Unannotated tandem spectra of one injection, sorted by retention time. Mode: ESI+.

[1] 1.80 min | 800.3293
280.097 999
281.099 75
283.105 35
345.076 105
410.155 86
410.656 45
540.212 220
540.713 221
541.214 96
605.191 39

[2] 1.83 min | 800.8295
280.097 999
281.098 76
283.106 67
345.076 98
363.087 42
410.154 118
410.656 56
540.212 281
540.712 185
541.214 88

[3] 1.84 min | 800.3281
280.097 999
281.099 81
283.107 29
345.076 69
363.087 36
410.154 126
410.654 47
540.211 278
540.712 181
541.212 73
605.190 36

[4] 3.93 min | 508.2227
264.103 573
265.104 53
267.110 999
386.162 77

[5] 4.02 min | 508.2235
245.128 75
264.102 736
267.110 999
291.144 85
386.160 55

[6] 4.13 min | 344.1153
139.084 999
236.070 336
245.075 548
299.046 435
317.056 714

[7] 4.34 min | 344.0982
106.998 108
139.084 241
335.093 134
344.097 999

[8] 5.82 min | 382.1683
85.065 99
132.047 104
149.074 100
172.133 100
187.020 124
199.144 259
215.016 228
255.114 262
299.073 142
317.085 151
382.168 999

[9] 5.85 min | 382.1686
187.021 122
199.144 136
215.016 202
255.114 220
299.073 126
317.084 188
382.167 999

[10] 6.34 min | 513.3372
95.034 68
108.041 39
110.057 31
122.057 91
151.096 220
152.101 23
166.083 20
183.086 105
195.110 293
196.113 24
238.165 131
239.168 16
268.162 999
269.166 114

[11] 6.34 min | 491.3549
86.060 76
100.075 78
129.114 352
161.104 45
199.179 141
216.182 999
217.186 110
246.181 80

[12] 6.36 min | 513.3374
95.034 79
108.042 47
110.057 29
122.057 95
151.096 196
152.101 16
166.084 16
183.086 101
195.110 276
196.113 27
238.165 130
239.168 19
268.163 999
269.166 114

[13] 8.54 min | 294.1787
106.026 999
107.032 76
110.057 72
134.058 48
177.112 532
178.116 66
209.102 538
210.106 59
221.126 583
222.129 56
232.166 46
264.181 269
265.183 44
294.178 253

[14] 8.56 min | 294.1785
106.026 999
107.032 83
110.057 97
120.042 48
177.112 626
178.117 87
209.102 579
210.105 45
221.126 636
222.130 61
232.168 43
264.181 286
265.183 40
294.179 314

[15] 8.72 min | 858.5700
312.159 439
313.163 63
330.170 290
348.180 91
384.204 82
397.213 141
399.227 57
468.297 60
512.312 409
513.315 88
555.366 255
556.370 78
585.363 999
586.366 290

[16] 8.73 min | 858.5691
312.159 376
313.163 53
330.170 267
348.181 76
384.205 78
397.213 129
399.227 67
468.298 51
512.312 377
513.316 97
555.366 257
556.369 76
585.364 999
586.367 260

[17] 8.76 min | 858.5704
312.159 435
313.162 57
330.170 268
348.181 94
384.204 66
397.212 104
399.228 64
468.299 64
512.312 388
513.315 95
555.366 235
556.369 74
585.363 999
586.366 270

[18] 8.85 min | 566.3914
95.034 49
108.042 30
157.146 81
179.127 228
211.117 130
223.141 240
227.211 37
244.214 240
245.217 33
266.196 105
296.194 999
297.197 71
312.159 40
555.365 38

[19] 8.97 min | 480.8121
157.145 109
208.108 187
217.113 594
244.214 350
313.203 999
313.704 376
322.209 101
344.208 386
344.710 124
414.203 197
432.215 206

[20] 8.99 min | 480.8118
157.146 175
208.108 220
217.113 597
244.214 473
313.203 999
313.704 487
322.208 113
344.209 403
344.709 212
353.216 97
414.206 273
432.215 220

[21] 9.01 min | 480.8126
157.146 131
208.108 158
212.200 105
217.113 691
244.214 471
313.203 999
313.705 522
322.207 105
344.208 509
344.708 189
414.205 263
432.217 206

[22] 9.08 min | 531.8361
132.101 48
244.214 88
258.206 73
395.233 999
395.733 554
396.234 156
404.239 471
404.740 217

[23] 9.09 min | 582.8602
376.259 63
395.232 999
395.734 470
396.234 87
404.239 405
404.740 197
405.239 48
582.857 634

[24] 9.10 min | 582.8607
312.158 45
376.259 69
395.232 999
395.733 481
396.237 101
404.238 444
404.739 233
405.241 81
582.855 499

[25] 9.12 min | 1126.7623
376.258 999
377.262 206
378.266 16
394.268 27
751.507 253
752.511 115
753.512 24

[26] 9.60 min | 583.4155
95.034 230
108.041 116
122.058 125
150.089 51
179.127 459
211.118 253
223.141 634
224.145 106
266.196 87
280.212 85
296.194 902
297.196 118
310.209 999
311.212 151

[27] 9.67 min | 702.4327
107.085 40
111.043 25
119.085 999
120.089 116
129.054 56
133.065 19
135.080 419
136.084 41
147.065 39
258.230 19
281.138 84
282.142 15
415.211 347
416.215 92

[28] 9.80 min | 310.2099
95.034 400
108.042 264
122.057 237
150.089 77
179.128 171
193.143 999
194.148 118
211.118 95
223.142 150
225.133 639
237.157 904
238.160 109
280.212 446
310.210 670

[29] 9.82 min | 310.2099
95.034 397
108.042 289
110.057 100
122.057 230
150.088 122
179.127 181
193.143 999
194.147 123
211.118 117
223.141 219
225.133 636
237.157 940
280.212 497
310.210 651

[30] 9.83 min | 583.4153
95.034 222
108.042 134
179.128 265
193.145 144
211.117 146
223.141 330
225.133 126
237.158 228
266.197 101
280.212 114
296.194 878
297.198 139
310.210 999
311.214 108

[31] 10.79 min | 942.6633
300.111 70
340.192 387
341.195 53
358.204 222
359.206 42
412.237 63
425.245 67
568.376 302
569.379 79
611.431 214
612.432 68
641.428 999
642.431 355
643.432 56

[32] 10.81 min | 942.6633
300.112 74
311.201 44
340.192 389
358.203 179
412.237 75
425.246 70
427.261 47
568.377 296
569.379 103
611.431 212
612.435 63
641.429 999
642.430 280
643.434 56

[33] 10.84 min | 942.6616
300.111 76
340.191 422
341.194 51
358.202 239
359.207 42
376.213 45
412.235 74
425.244 78
568.374 334
569.379 84
611.428 192
612.435 78
641.425 999
642.429 335

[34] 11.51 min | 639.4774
95.034 215
108.042 96
207.159 421
208.163 59
222.146 63
239.149 241
251.173 651
252.176 99
294.228 71
308.244 77
324.225 881
325.228 151
338.241 999
339.245 175

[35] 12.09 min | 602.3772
95.034 64
207.160 91
239.149 53
251.173 133
272.245 58
301.141 999
302.145 160
324.226 361
325.215 297
326.218 56

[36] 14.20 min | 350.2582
112.028 134
131.001 358
231.142 171
239.237 124
295.194 175
313.205 166
313.274 151
314.276 70
331.217 93
350.257 999

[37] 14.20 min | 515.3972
112.028 271
131.001 137
197.082 46
223.048 219
231.142 398
295.193 153
313.205 107
313.272 51
331.213 59
350.257 999
350.759 450
351.261 112
387.242 148
515.394 380

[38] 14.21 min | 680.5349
231.143 103
350.257 544
350.759 240
351.259 59
351.762 15
352.255 18
353.266 999
354.269 152
359.262 11
387.240 19
515.394 258
515.896 182
516.398 66
516.899 14

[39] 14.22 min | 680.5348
231.143 113
313.275 13
350.258 614
350.759 249
351.260 65
351.763 12
352.256 15
353.266 999
354.269 155
387.241 19
515.395 297
515.897 184
516.398 62
516.898 15

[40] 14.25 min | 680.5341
231.142 104
313.273 11
350.257 577
350.759 257
351.260 62
351.761 11
353.265 999
354.268 148
359.263 14
387.240 19
515.394 288
515.895 181
516.397 60
516.898 16

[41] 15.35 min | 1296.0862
637.306 178
638.308 81
659.288 999
660.292 338
661.294 76
974.953 69
975.459 86
977.435 182
977.936 216
978.439 146
1293.088 113
1293.598 143
1294.101 115
1296.086 377

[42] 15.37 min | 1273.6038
581.243 150
582.247 42
637.306 999
638.309 339
639.313 59
1273.602 410

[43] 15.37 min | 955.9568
393.087 14
525.180 23
581.243 323
582.245 89
583.248 17
637.305 999
638.308 346
639.311 67
640.314 12

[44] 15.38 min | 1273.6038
581.244 166
582.247 48
637.307 999
638.310 364
639.313 68
1273.604 288

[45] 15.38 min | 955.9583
393.086 16
525.182 26
581.244 321
582.247 96
583.251 19
637.306 999
638.309 359
639.313 71

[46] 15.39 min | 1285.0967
581.243 107
637.306 999
638.309 355
639.311 76
659.288 493
660.292 166
661.296 35
966.447 85
966.945 85
967.447 52
1273.605 397
1274.607 265
1275.612 103
1285.094 179

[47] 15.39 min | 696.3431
147.117 85
239.047 44
337.024 255
393.086 297
469.117 41
525.180 243
526.185 52
581.244 445
582.248 147
637.304 999
638.307 348
659.287 175

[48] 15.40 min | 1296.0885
637.305 178
638.311 73
659.288 999
660.291 347
661.295 63
974.954 58
975.456 70
977.435 209
977.935 236
978.437 134
1293.083 102
1293.592 153
1294.099 102
1296.084 361

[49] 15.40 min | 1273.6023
581.244 167
582.248 47
637.307 999
638.310 343
639.313 64
1273.603 299

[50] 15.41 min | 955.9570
286.263 11
393.086 18
525.181 29
581.244 318
582.247 91
583.250 18
637.306 999
638.309 346
639.311 65

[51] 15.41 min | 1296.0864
637.307 144
638.309 64
659.288 999
660.292 353
661.295 66
975.459 61
977.436 182
977.939 207
978.438 115
978.941 48
1293.090 62
1293.603 92
1294.106 63
1296.089 335

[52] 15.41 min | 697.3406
147.117 108
337.025 275
393.087 294
394.091 51
469.120 52
525.181 217
526.183 55
581.244 442
582.247 155
637.305 999
638.308 310
639.313 69
659.288 340
660.291 130

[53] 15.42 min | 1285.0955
581.244 91
637.306 999
638.311 337
639.315 73
659.288 502
660.293 158
661.296 38
966.442 86
966.947 83
967.445 58
1273.602 371
1274.606 260
1275.609 105
1285.091 218

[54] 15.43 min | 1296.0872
637.306 163
638.311 78
659.288 999
660.292 363
661.295 73
975.460 42
977.435 130
977.938 152
978.439 81
978.942 31
1293.095 46
1293.603 75
1294.106 53
1296.088 228

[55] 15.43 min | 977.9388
581.244 24
637.306 175
638.309 71
639.313 17
654.331 53
655.335 23
659.287 999
660.291 347
661.295 73
974.426 20
974.946 78
975.457 76
975.963 46
977.939 708

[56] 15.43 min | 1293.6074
637.306 340
638.309 126
654.333 39
659.288 999
659.791 33
660.291 299
661.295 43
974.956 92
975.458 97
975.960 50
977.436 201
977.938 183
978.439 83
1293.603 159

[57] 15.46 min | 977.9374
581.243 21
637.305 145
638.307 53
654.332 36
659.287 999
659.790 20
660.291 363
661.293 68
974.947 77
975.454 70
975.955 51
977.936 726

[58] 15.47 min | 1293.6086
637.306 266
638.310 103
654.333 39
659.287 999
660.292 270
661.294 45
974.957 79
975.458 85
975.957 40
977.434 265
977.936 223
978.438 110
1293.608 126

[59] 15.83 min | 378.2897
112.028 216
131.001 312
267.269 211
268.273 120
323.225 181
341.236 175
341.305 376
342.309 139
359.314 130
378.288 999

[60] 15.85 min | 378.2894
85.101 109
95.085 158
109.101 169
112.028 300
131.001 339
267.267 315
323.227 229
341.237 165
341.306 348
342.306 142
378.287 999

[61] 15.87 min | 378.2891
85.101 148
95.085 200
112.028 278
131.001 249
267.268 292
323.224 191
341.237 226
341.305 319
342.307 144
378.287 999

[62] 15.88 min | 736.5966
245.158 35
378.288 266
378.790 135
379.292 29
381.297 999
382.300 202
557.440 174
557.942 130
558.444 49

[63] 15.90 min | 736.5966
245.158 42
378.288 263
378.790 155
379.291 44
381.297 999
382.300 162
557.440 194
557.942 172
558.444 60

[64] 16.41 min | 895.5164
178.120 63
250.177 61
265.189 109
294.178 52
336.111 115
337.119 141
338.126 125
623.318 64
895.514 999

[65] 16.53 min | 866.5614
212.201 54
283.121 100
326.176 111
356.175 231
425.232 96
611.372 101
680.427 156
866.563 999

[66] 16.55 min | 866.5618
212.202 57
234.183 47
283.123 65
326.176 87
338.165 28
356.175 279
357.177 42
425.232 112
443.246 55
611.369 101
680.428 154
681.431 37
793.511 64
866.562 999

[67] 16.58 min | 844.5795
212.202 171
213.205 26
272.180 35
290.191 29
316.182 999
317.185 126
334.193 251
335.196 32
360.184 27
385.239 59
403.251 68
571.376 908
572.380 244
573.382 37

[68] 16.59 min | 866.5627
212.201 93
234.184 58
283.121 145
326.176 166
338.164 54
356.174 484
357.178 65
425.232 238
443.244 85
611.370 155
680.427 224
681.430 65
793.511 54
866.563 999

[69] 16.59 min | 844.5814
212.201 187
254.170 20
272.180 24
290.192 24
316.182 999
317.185 136
334.193 200
335.196 33
360.183 24
385.239 54
403.252 52
571.376 904
572.380 265
573.382 31

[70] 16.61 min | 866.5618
212.201 79
283.121 121
326.176 158
338.164 50
356.174 487
357.177 65
425.232 254
443.242 77
611.370 197
612.372 54
680.427 251
681.430 85
793.511 60
866.562 999

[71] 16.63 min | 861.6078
212.200 196
283.122 79
316.181 878
317.184 118
326.176 82
334.191 188
356.174 245
385.238 61
425.232 89
571.376 999
572.379 285
611.367 103
680.427 175
793.510 58

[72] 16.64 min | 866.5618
212.201 86
283.121 146
326.176 165
356.174 495
357.177 69
425.232 297
443.242 84
593.359 64
611.369 223
612.372 65
680.427 296
681.431 101
793.509 70
866.562 999

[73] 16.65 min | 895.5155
178.120 54
180.980 48
232.168 63
234.183 86
248.161 67
250.177 98
256.062 55
265.188 98
336.109 140
337.118 170
338.127 119
368.125 85
893.521 69
895.516 999

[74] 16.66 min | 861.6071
212.201 164
283.121 42
316.181 867
317.185 108
326.178 55
334.193 180
356.174 178
385.238 50
403.252 46
425.233 57
571.376 999
572.379 253
611.370 71
680.426 133

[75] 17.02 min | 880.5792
212.201 37
283.121 95
326.175 85
356.173 231
370.188 93
439.243 70
611.367 56
625.383 80
694.439 144
880.574 999

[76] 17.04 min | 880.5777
212.200 30
283.122 78
326.175 67
356.173 212
370.189 84
425.230 47
439.245 53
611.367 45
625.384 59
694.439 116
695.440 53
880.574 999

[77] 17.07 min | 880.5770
212.200 38
283.120 82
326.176 71
340.191 33
356.173 210
370.188 80
425.230 43
439.246 67
457.258 38
625.380 63
694.442 129
695.443 58
807.524 39
880.574 999

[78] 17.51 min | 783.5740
301.140 60
393.296 999
394.300 231
395.303 32
413.265 505
414.268 130

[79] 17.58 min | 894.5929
212.200 34
283.120 40
326.174 64
356.172 166
384.203 75
425.230 80
443.240 29
611.367 39
639.397 67
680.422 62
708.456 94
709.459 35
821.534 53
894.590 999

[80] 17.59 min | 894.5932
212.201 48
283.119 78
326.174 92
356.173 278
384.203 128
425.231 134
443.240 56
453.262 47
611.365 50
639.397 100
680.425 64
708.456 104
821.536 56
894.590 999

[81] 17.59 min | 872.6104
212.200 165
240.232 82
316.180 999
317.183 150
334.191 206
344.211 427
345.215 65
362.222 97
385.237 63
403.250 59
571.373 465
572.377 149
599.404 924
600.409 281

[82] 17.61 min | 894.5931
283.120 82
311.150 49
326.174 108
356.172 346
384.204 142
425.230 140
443.239 52
453.261 60
611.368 56
639.398 107
680.426 71
708.456 140
821.538 63
894.590 999

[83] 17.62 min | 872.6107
212.200 153
240.231 86
316.180 999
317.183 130
334.191 190
344.211 403
345.214 59
362.222 96
385.237 64
403.249 52
571.373 464
572.377 134
599.404 908
600.407 266

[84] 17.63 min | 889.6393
212.199 118
240.232 88
316.180 799
317.183 110
334.191 211
344.211 330
356.174 119
362.222 86
571.373 528
572.376 149
599.404 999
600.409 270
708.455 91
821.536 60

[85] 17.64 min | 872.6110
212.200 125
240.231 80
316.180 999
317.183 127
334.191 143
344.211 407
345.214 65
362.222 75
385.238 70
403.248 48
571.373 319
572.377 89
599.405 585
600.408 183

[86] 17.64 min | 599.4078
127.111 84
155.142 132
172.169 59
212.200 169
240.232 209
254.168 80
316.180 320
334.191 81
344.211 227
362.223 81
403.250 64
540.332 168
570.329 193
599.404 999

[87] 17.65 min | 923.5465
180.978 37
234.181 45
250.177 71
265.187 43
336.109 115
337.117 98
338.124 82
364.140 50
365.147 40
368.121 56
921.545 60
923.544 999

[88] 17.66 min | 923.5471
198.990 57
234.182 75
238.049 54
248.161 69
250.178 103
256.061 58
265.188 94
336.110 170
337.117 175
338.125 134
366.156 52
368.123 97
921.551 67
923.543 999

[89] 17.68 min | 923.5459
234.182 85
238.048 46
248.161 63
250.177 88
265.187 75
336.110 148
337.117 142
338.125 118
364.141 61
365.146 62
366.106 53
368.122 88
921.550 49
923.545 999

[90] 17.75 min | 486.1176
179.062 116
193.078 109
195.094 89
275.026 177
277.042 104
287.039 77
292.030 128
293.037 742
294.039 91
295.035 189
303.032 999
304.034 93
305.030 259
486.115 733

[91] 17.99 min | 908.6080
356.174 127
370.188 55
384.207 52
439.247 53
653.411 44
722.468 89
908.607 999

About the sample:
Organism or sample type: Burkholderia
Instrument: impact
Preparation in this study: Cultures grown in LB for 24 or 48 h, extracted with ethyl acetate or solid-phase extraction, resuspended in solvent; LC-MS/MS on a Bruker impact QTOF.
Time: 24 h
Strain: Burkholderia cenocepacia K56-2
Medium: LB
Extract: ethyl acetate
Title: Burkholderia trimethoprim LB
Keywords: Burkholderia, Trimethoprim
